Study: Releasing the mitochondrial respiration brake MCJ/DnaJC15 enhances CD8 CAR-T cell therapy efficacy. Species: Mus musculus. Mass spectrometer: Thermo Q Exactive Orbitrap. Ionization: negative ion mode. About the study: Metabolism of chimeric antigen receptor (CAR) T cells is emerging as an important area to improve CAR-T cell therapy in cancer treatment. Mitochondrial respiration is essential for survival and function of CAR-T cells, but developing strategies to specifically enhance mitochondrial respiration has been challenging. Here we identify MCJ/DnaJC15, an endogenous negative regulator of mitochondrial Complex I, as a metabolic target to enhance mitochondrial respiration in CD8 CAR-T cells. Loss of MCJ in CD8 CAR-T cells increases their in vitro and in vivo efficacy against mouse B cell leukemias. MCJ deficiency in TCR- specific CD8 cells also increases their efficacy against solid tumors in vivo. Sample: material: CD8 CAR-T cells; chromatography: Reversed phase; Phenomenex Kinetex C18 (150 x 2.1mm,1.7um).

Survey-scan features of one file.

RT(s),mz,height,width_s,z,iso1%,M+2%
47,128.035,5.9e6,2,1,6,-
47,236.978,4.3e6,1,-,-,-
47,246.965,3.6e6,1,-,-,-
47,234.020,2.4e6,1,-,-,-
47,216.009,1.7e6,1,-,-,-
47,264.973,1.7e6,1,1,5,-
47,262.015,1.3e6,1,-,-,-
47,366.056,7.6e5,1,-,-,-
47,190.975,6.5e5,1,-,-,-
47,260.036,6.5e5,1,-,-,-
47,242.025,6.2e5,1,-,-,-
47,191.014,6.2e5,1,-,-,-
48,89.024,2.5e7,1,1,0,1
48,96.960,6.6e6,1,-,-,-
48,306.077,5.0e6,2,1,10,5
48,203.014,3.8e6,1,1,7,-
48,244.986,1.9e6,1,-,-,-
48,286.958,1.4e6,1,-,-,-
48,184.934,9.8e5,1,-,-,-
48,243.968,1.8e6,1,1,5,-
48,340.968,1.4e6,1,-,-,-
48,90.028,9.1e5,2,-,-,-
48,606.074,6.5e5,2,1,23,-
48,112.986,3.1e7,1,1,2,-
48,68.996,7.6e6,1,1,1,-
48,179.014,1.2e6,2,-,-,-
48,305.069,1.2e6,2,2,25,-
48,117.019,1.2e6,2,-,-,-
48,194.927,8.3e5,1,-,-,-
48,98.956,6.5e5,1,-,-,-
48,116.929,6.2e5,8,-,-,-
49,216.909,7.4e5,1,-,-,-
49,145.963,1.3e6,2,-,-,-
50,127.001,7.9e5,3,-,-,-
50,167.021,1.4e6,1,1,6,-
51,234.976,9.6e5,3,-,-,-
51,177.968,7.2e5,4,-,-,-
52,235.974,9.9e5,4,-,-,-
53,141.017,6.2e5,1,-,-,-
54,151.026,9.5e5,1,-,-,-
54,198.075,7.2e5,2,-,-,-
54,127.001,6.2e5,11,-,-,-
55,177.968,8.1e5,3,-,-,-
55,178.978,7.4e5,1,-,-,-
55,150.983,1.1e6,1,-,-,-
56,179.014,1.5e6,2,-,-,-
56,228.960,1.3e6,2,-,-,-
56,141.017,6.1e5,3,-,-,-
56,164.999,2.3e6,2,-,-,-
57,150.983,2.5e6,2,1,2,16
57,178.978,2.1e6,3,1,4,5
57,228.960,1.6e6,3,1,2,10
57,192.993,8.5e5,3,1,4,23
57,179.014,2.4e6,3,1,4,6
57,177.968,1.1e6,4,-,-,-
57,234.976,1.5e6,26,1,6,39
58,235.974,1.9e6,7,-,-,-
58,221.958,9.1e5,21,-,-,-
59,165.019,7.7e5,3,1,9,-
60,117.056,8.7e5,2,1,5,-
61,96.970,1.5e6,2,-,-,-
62,96.960,6.8e5,3,-,-,-
63,96.970,2.9e6,2,-,-,-
63,96.960,6.5e5,5,-,-,-
64,145.963,1.2e6,1,-,-,-
65,96.970,4.0e6,2,-,-,-
65,141.017,6.2e5,4,-,-,-
66,96.970,4.5e6,2,-,-,-
67,78.959,6.9e5,4,-,-,-
68,145.963,1.3e6,4,-,-,-
68,78.959,6.9e5,1,-,-,-
69,96.970,4.9e6,4,1,0,-
69,78.959,7.1e5,4,-,-,-
69,141.017,6.4e5,2,-,-,-
71,96.970,4.6e6,4,-,-,-
71,127.040,7.6e5,2,1,5,-
73,235.974,1.1e6,3,-,-,-
73,96.970,4.2e6,6,-,-,-
74,141.017,6.3e5,6,-,-,-
74,78.959,6.1e5,1,-,-,-
77,164.072,1.6e6,3,1,10,-
77,145.963,1.2e6,2,-,-,-
79,96.970,3.3e6,1,-,-,-
79,141.017,6.7e5,5,-,-,-
80,145.963,1.2e6,3,-,-,-
80,235.974,9.9e5,1,-,-,-
81,121.030,9.0e5,4,1,8,-
82,145.963,1.2e6,1,-,-,-
82,141.017,7.0e5,2,-,-,-
83,96.970,3.0e6,8,-,-,-
84,235.974,9.1e5,25,-,-,-
85,141.017,6.8e5,3,-,-,-
85,192.067,9.5e5,3,1,11,-
87,234.976,7.1e5,5,-,-,-
87,145.963,1.2e6,3,-,-,-
90,96.970,2.2e6,7,-,-,-
91,145.963,1.1e6,2,-,-,-
92,145.963,1.1e6,2,-,-,-
92,234.976,6.5e5,3,-,-,-
93,116.929,6.6e5,22,-,-,-
